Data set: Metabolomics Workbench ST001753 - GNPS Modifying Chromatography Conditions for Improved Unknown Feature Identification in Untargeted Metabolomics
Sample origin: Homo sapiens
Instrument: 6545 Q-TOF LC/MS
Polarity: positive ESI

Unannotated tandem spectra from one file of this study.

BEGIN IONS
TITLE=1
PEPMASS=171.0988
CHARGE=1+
51.9390 21
57.0700 18
94.9730 24
95.0586 54
96.9368 100
98.9586 13
137.9653 4
140.8936 25
163.1358 16
END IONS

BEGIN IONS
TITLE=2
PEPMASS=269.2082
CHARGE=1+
64.9777 100
73.0400 58
73.0667 3
90.9753 27
90.9963 3
91.9806 8
125.0927 10
125.1116 2
150.0508 11
150.0750 2
192.1022 8
252.0911 9
252.9661 9
END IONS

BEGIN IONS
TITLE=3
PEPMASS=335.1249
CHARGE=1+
64.9772 2
165.1270 12
194.8820 13
194.9311 1
202.8207 2
219.1700 13
221.0470 2
258.9948 4
260.8413 3
260.8731 1
291.1351 7
303.1838 9
303.2265 3
317.1470 12
335.1216 100
END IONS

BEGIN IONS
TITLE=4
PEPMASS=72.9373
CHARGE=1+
42.0329 5
43.0173 13
43.0545 10
44.0495 73
45.0152 10
45.0335 52
45.0467 25
55.9349 100
57.0579 3
72.9371 56
END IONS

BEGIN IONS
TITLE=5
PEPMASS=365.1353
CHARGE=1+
57.0713 5
64.9766 20
93.9285 3
109.1014 11
151.1095 6
163.1129 2
185.0373 11
185.0902 1
195.0595 17
203.0457 5
205.1217 16
293.1819 7
300.8999 2
305.2832 2
307.2675 2
319.7908 8
320.7869 4
333.0501 3
365.1337 100
END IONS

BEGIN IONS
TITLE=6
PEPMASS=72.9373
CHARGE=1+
41.0387 50
42.9993 8
43.0172 18
44.0497 22
45.0328 21
45.0514 4
55.9345 62
56.0493 8
72.9365 100
END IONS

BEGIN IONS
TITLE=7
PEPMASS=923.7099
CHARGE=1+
158.9604 1
200.9498 3
226.9510 2
248.9995 2
325.2090 1
371.0980 1
411.6931 1
421.8935 1
454.9507 3
575.5626 1
583.8771 2
592.4825 2
605.8777 1
643.4736 1
645.4427 1
650.8459 2
718.8450 1
760.9466 1
855.9591 1
891.5652 1
923.7079 100
END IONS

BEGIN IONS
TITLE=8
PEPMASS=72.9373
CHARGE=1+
42.0344 9
44.0503 29
45.0337 22
55.9346 100
72.9370 74
END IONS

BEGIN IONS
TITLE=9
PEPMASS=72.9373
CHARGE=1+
42.0327 2
43.0180 14
44.0145 1
44.0497 4
44.2920 1
45.0336 29
45.0525 8
55.9341 26
56.8799 4
72.9365 100
END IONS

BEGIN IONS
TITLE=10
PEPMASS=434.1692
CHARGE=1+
69.0323 6
90.9771 4
133.0470 3
163.0588 20
191.1350 6
207.0682 5
229.8980 3
237.0782 100
238.0799 10
282.0417 3
293.8187 3
301.1400 4
385.1199 11
END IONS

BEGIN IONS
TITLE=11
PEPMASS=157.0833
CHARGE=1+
50.9525 27
52.9476 54
53.0508 3
61.0374 8
68.9429 33
73.0372 26
81.0671 9
83.9286 35
84.9372 14
94.9630 7
96.9379 100
112.9970 13
129.0682 6
131.0582 14
142.0773 3
END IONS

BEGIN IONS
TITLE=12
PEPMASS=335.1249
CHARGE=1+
57.0680 7
64.9770 17
90.9771 9
100.1103 7
159.8694 9
179.1532 4
194.9005 8
198.9723 9
228.9774 3
229.0703 1
236.0760 7
245.8515 5
266.8155 2
303.1407 18
305.0353 7
335.1234 100
END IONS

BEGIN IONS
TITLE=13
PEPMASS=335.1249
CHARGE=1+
90.9767 26
91.0530 15
93.0710 3
113.0961 5
159.1154 36
159.1453 4
191.0847 35
202.8722 24
207.1294 41
245.7918 5
246.0299 17
263.0858 22
276.0892 21
277.1721 7
278.9710 13
303.2272 81
315.2647 14
335.1247 100
END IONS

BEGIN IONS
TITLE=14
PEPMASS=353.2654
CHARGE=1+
56.0565 36
69.0669 12
72.0811 100
73.0407 48
80.9463 32
80.9713 2
81.0023 2
85.0992 50
85.1193 8
90.9760 26
93.0315 27
221.1195 8
277.8047 24
293.1118 3
308.8052 14
310.3424 18
320.8555 15
321.2414 20
322.7920 15
353.2601 58
END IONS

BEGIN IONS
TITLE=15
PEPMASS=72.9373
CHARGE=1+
41.0387 19
41.1006 9
43.0181 26
43.0381 14
44.0139 37
44.0495 31
44.1096 3
44.1292 5
55.9347 100
55.9626 3
57.0586 19
70.0636 5
72.9370 59
END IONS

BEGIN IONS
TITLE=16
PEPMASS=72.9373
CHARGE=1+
41.0387 16
41.1600 3
42.0924 2
44.0488 23
45.0344 33
45.0616 2
45.3469 3
55.9352 39
72.9372 100
END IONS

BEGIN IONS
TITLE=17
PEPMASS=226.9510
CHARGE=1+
55.0554 3
90.9763 100
166.8726 4
167.0193 28
167.0476 3
197.0327 10
END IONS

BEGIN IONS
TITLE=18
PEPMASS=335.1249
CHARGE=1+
58.9602 8
87.0682 13
90.9769 20
98.0975 21
98.1340 1
113.0587 10
123.1193 7
149.1060 3
194.1172 27
219.1734 3
245.9552 12
246.0268 1
256.9930 22
258.9511 9
259.0001 11
303.2278 4
323.8409 10
335.1265 100
END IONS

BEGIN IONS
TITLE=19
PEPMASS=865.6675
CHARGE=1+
202.1191 2
226.9478 2
379.8752 1
443.8333 1
499.8955 1
574.9395 1
621.0132 3
645.0649 2
656.9323 1
668.3755 1
797.7612 1
820.5081 1
865.6686 100
END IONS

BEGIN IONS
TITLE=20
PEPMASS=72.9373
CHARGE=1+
41.0404 20
42.0348 24
43.0178 16
44.0502 100
44.0775 2
44.5751 2
45.0145 4
45.0347 49
45.0529 9
45.1457 2
53.0406 4
55.9343 78
72.9372 74
END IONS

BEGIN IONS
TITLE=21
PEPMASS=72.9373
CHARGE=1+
43.0548 6
44.0128 17
44.0503 28
44.0560 19
44.2386 2
45.0336 63
55.9346 100
55.9626 2
56.3482 6
72.9374 100
END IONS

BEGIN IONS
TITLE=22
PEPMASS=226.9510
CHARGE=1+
46.9865 4
79.0523 2
83.0829 3
90.9768 100
99.0445 3
137.0086 12
157.8895 3
167.0171 11
END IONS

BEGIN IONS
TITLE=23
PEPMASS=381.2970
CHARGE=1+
90.9760 6
108.9436 2
151.0942 14
151.1268 2
291.7915 1
294.9161 5
307.0483 10
381.2967 100
END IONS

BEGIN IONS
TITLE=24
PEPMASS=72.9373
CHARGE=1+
41.0378 3
42.0354 7
43.0186 8
43.0543 7
44.0123 7
45.0331 13
55.9345 89
57.0590 4
72.9370 100
END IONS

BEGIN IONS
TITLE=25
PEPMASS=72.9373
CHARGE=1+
41.0386 19
43.0010 7
43.0186 12
44.0130 25
44.0494 38
45.0345 91
55.0535 8
55.9345 73
72.9368 100
END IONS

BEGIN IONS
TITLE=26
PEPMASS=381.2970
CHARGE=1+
64.9747 1
73.0405 23
73.0765 1
107.0835 8
120.0782 2
247.7946 5
265.0746 2
292.7540 1
321.1047 1
322.8471 8
333.0404 3
336.1486 1
348.9702 5
349.1956 11
349.2845 1
352.7115 2
381.2959 100
END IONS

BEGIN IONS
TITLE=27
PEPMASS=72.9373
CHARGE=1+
41.0380 10
44.0134 18
44.0497 12
45.0159 20
45.0338 89
55.9346 91
56.0503 4
72.9374 100
END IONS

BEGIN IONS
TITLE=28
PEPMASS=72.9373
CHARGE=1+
41.0382 25
42.0105 6
43.0192 14
44.0499 45
45.0337 20
45.2830 2
55.9345 100
58.0634 11
72.9374 81
END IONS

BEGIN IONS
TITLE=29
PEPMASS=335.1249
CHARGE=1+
45.0340 33
45.0612 2
64.9765 12
90.9761 6
91.0562 11
171.0054 2
184.8920 8
229.9104 17
232.8776 17
237.0985 4
258.9865 4
259.9865 9
303.1849 8
335.1231 100
END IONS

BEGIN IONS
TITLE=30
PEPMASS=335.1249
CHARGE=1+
46.0622 12
71.0835 10
79.0534 24
90.9762 3
168.0628 6
199.8951 3
215.1418 4
221.1512 9
241.1927 15
258.9886 16
274.1828 1
289.2113 8
303.1427 3
303.1914 6
335.1248 100
END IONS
